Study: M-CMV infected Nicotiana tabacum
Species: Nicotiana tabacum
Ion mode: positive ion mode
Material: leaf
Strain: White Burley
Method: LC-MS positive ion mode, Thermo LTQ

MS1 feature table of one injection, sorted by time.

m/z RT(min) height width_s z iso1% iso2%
725.8 5.61 2.2e4 3 - - -
834.8 5.61 2.2e4 3 1 77 -
841.9 5.61 2.1e4 2 - - -
860.7 5.61 2.0e4 4 - - -
611.7 5.61 2.0e4 4 - - -
551.6 5.61 2.0e4 4 1 30 -
315.3 5.61 1.9e4 2 - - -
931.9 5.61 1.9e4 8 - - -
706.9 5.61 1.9e4 4 - - -
670.4 5.61 1.8e4 3 - - -
583.0 5.61 1.7e4 3 - - -
762.3 5.61 1.6e4 3 - - -
568.6 5.61 1.6e4 5 - - -
693.9 5.61 1.6e4 4 - - -
680.1 5.61 1.5e4 3 - - -
977.7 5.61 1.4e4 3 - - -
556.6 5.61 1.4e4 4 - - -
926.7 5.61 1.4e4 4 - - -
822.8 5.61 1.4e4 4 - - -
314.2 5.61 1.2e4 3 - - -
393.5 5.61 1.1e4 3 - - -
482.5 5.61 1.0e4 3 - - -
259.3 5.61 1.0e4 6 - - -
863.8 5.62 4.5e4 2 1 79 -
907.1 5.62 3.7e4 4 - - -
628.0 5.62 2.9e4 3 - - -
346.3 5.62 2.8e4 5 - - -
763.6 5.62 2.0e4 2 - - -
715.4 5.62 1.9e4 2 - - -
858.1 5.62 1.9e4 3 - - -
852.9 5.62 1.7e4 6 - - -
278.5 5.62 1.6e4 3 - - -
327.3 5.62 1.6e4 3 - - -
985.6 5.62 1.5e4 4 - - -
313.4 5.62 1.5e4 2 - - -
892.4 5.62 1.5e4 4 - - -
512.6 5.62 1.5e4 2 - - -
903.0 5.62 1.4e4 6 - - -
947.8 5.62 1.2e4 4 1 96 -
605.8 5.62 1.1e4 4 - - -
930.1 5.62 1.0e4 6 - - -
473.7 5.62 1.0e4 3 - - -
888.8 5.63 4.6e4 18 1 52 -
292.2 5.63 3.8e4 2 1 24 -
380.4 5.63 3.4e4 2 - - -
860.3 5.63 2.9e4 3 - - -
454.5 5.63 2.7e4 1 1 35 -
476.5 5.63 2.3e4 4 - - -
986.3 5.63 2.2e4 5 - - -
385.5 5.63 2.0e4 1 - - -
413.5 5.63 1.8e4 3 - - -
429.5 5.63 1.6e4 2 - - -
851.9 5.63 1.6e4 5 - - -
936.2 5.63 1.5e4 7 - - -
982.7 5.63 1.4e4 4 1 80 -
341.5 5.63 1.4e4 6 - - -
340.3 5.63 1.2e4 4 - - -
713.5 5.63 1.2e4 4 - - -
922.8 5.63 1.2e4 7 - - -
944.7 5.63 1.1e4 5 - - -
930.9 5.63 1.1e4 3 - - -
858.7 5.63 1.1e4 5 - - -
192.2 5.63 1.0e4 3 - - -
827.8 5.63 3.4e4 2 1 53 -
330.3 5.63 1.7e4 5 - - -
371.5 5.63 1.6e4 5 - - -
356.5 5.63 1.1e4 1 - - -
989.8 5.64 2.2e4 6 1 91 -
862.5 5.64 1.8e4 2 - - -
731.7 5.65 5.1e4 2 1 47 -
270.5 5.65 3.1e4 3 - - -
394.5 5.65 2.5e4 1 - - -
727.5 5.65 1.2e4 2 - - -
522.6 5.66 4.3e4 2 - - -
738.1 5.66 2.8e4 3 - - -
428.5 5.66 1.1e4 5 - - -
372.3 5.66 5.4e4 2 1 33 -
796.5 5.66 2.6e4 6 - - -
775.1 5.66 2.3e4 3 - - -
443.6 5.66 1.8e4 4 - - -
776.7 5.66 1.4e4 7 - - -
738.7 5.66 1.4e4 3 - - -
519.0 5.66 1.1e4 3 - - -
616.6 5.66 1.0e4 3 - - -
933.8 5.67 2.2e4 3 - - -
272.4 5.67 2.2e4 6 - - -
377.5 5.67 1.6e4 2 - - -
812.5 5.67 1.4e4 4 - - -
654.7 5.67 1.3e4 9 - - -
655.7 5.67 1.1e4 2 - - -
538.3 5.68 5.4e4 3 1 40 22
803.8 5.68 3.2e4 8 - - -
723.8 5.68 1.7e4 8 - - -
759.9 5.69 3.2e4 2 1 37 -
867.9 5.69 2.1e4 3 - - -
417.5 5.69 1.9e4 3 - - -
650.7 5.69 1.6e4 2 - - -
749.6 5.69 1.3e4 3 - - -
339.4 5.69 1.1e4 2 - - -
907.7 5.69 5.2e4 6 - - -
757.8 5.69 3.1e4 3 - - -
323.3 5.69 1.9e4 3 - - -
752.5 5.69 1.4e4 3 - - -
780.1 5.70 3.6e4 4 1 42 -
795.8 5.70 1.6e4 3 - - -
324.4 5.70 1.4e4 8 - - -
231.3 5.70 1.3e4 4 - - -
669.8 5.70 1.2e4 3 - - -
611.4 5.70 1.2e4 2 - - -
853.8 5.70 1.1e4 5 - - -
792.5 5.71 4.8e4 3 1 51 -
300.5 5.71 3.3e4 3 - - -
322.5 5.71 2.7e4 1 - - -
567.5 5.71 1.4e4 2 - - -
696.0 5.71 1.2e4 3 - - -
897.8 5.71 1.2e4 11 - - -
637.6 5.71 1.1e4 9 - - -
376.4 5.71 1.1e4 6 - - -
910.7 5.71 3.6e4 7 - - -
305.4 5.71 3.0e4 5 - - -
623.7 5.71 2.1e4 2 - - -
836.4 5.71 1.8e4 6 - - -
767.6 5.71 1.7e4 2 - - -
719.8 5.71 1.5e4 3 - - -
381.5 5.71 1.5e4 3 - - -
659.3 5.71 1.4e4 3 - - -
898.4 5.71 1.2e4 3 - - -
422.1 5.71 1.2e4 5 - - -
895.8 5.72 5.4e4 7 - - -
824.6 5.72 4.7e4 5 1 81 -
600.5 5.72 4.1e4 3 - - -
427.6 5.72 3.5e4 2 - - -
566.1 5.72 1.9e4 1 - - -
878.7 5.72 1.7e4 7 - - -
806.9 5.72 1.7e4 4 - - -
351.5 5.72 1.7e4 6 - - -
877.9 5.72 1.6e4 5 - - -
932.9 5.72 1.6e4 6 - - -
727.6 5.72 1.5e4 2 - - -
925.5 5.72 1.4e4 4 - - -
239.3 5.72 1.2e4 9 - - -
607.8 5.72 1.1e4 3 - - -
811.9 5.72 1.1e4 5 - - -
951.8 5.72 1.0e4 4 - - -
158.4 5.72 1.0e4 6 - - -
273.4 5.72 9.9e3 5 - - -
722.8 5.73 3.0e4 8 - - -
824.0 5.73 2.8e4 5 - - -
862.9 5.73 2.4e4 5 - - -
288.5 5.73 2.0e4 4 - - -
689.7 5.73 1.6e4 4 - - -
318.4 5.73 1.5e4 4 - - -
636.6 5.73 1.3e4 8 - - -
329.4 5.73 1.3e4 9 - - -
695.7 5.73 1.3e4 7 - - -
914.0 5.73 1.1e4 5 - - -
341.3 5.73 1.1e4 3 - - -
317.4 5.73 4.0e4 4 - - -
880.6 5.73 3.9e4 5 1 82 -
702.6 5.73 3.8e4 8 1 50 -
568.0 5.73 3.3e4 2 - - -
705.8 5.73 3.0e4 7 1 51 -
690.7 5.73 2.6e4 5 1 58 -
334.3 5.73 1.9e4 3 - - -
851.9 5.73 1.7e4 3 - - -
770.7 5.73 1.5e4 8 - - -
913.7 5.73 1.3e4 6 - - -
392.3 5.73 1.3e4 6 - - -
522.6 5.73 1.1e4 2 - - -
969.9 5.74 3.3e4 4 - - -
745.7 5.74 2.9e4 6 1 60 -
911.7 5.74 2.6e4 5 1 56 -
826.5 5.74 2.5e4 10 - - -
295.1 5.74 1.9e4 5 - - -
739.9 5.74 1.7e4 3 - - -
449.5 5.74 1.7e4 5 - - -
858.8 5.74 1.5e4 5 - - -
733.9 5.74 1.4e4 4 - - -
763.9 5.74 1.2e4 6 - - -
448.3 5.74 1.1e4 3 - - -
834.3 5.75 4.5e4 6 1 64 -
846.8 5.75 2.6e4 2 1 74 -
972.6 5.75 2.3e4 3 - - -
906.6 5.75 2.1e4 6 - - -
760.3 5.75 2.1e4 6 - - -
164.2 5.75 1.6e4 3 - - -
299.3 5.75 1.4e4 2 - - -
508.6 5.75 1.3e4 3 - - -
999.2 5.75 1.1e4 5 - - -
321.4 5.75 1.1e4 5 - - -
568.7 5.76 3.7e4 2 - - -
822.3 5.76 3.6e4 2 1 70 -
774.7 5.76 3.4e4 3 - - -
617.8 5.76 3.1e4 6 1 49 -
982.1 5.76 2.0e4 5 - - -
923.8 5.76 1.9e4 6 - - -
845.5 5.76 1.9e4 6 - - -
902.9 5.76 1.8e4 4 - - -
122.9 5.76 1.8e4 17 - - -
890.8 5.76 1.6e4 10 - - -
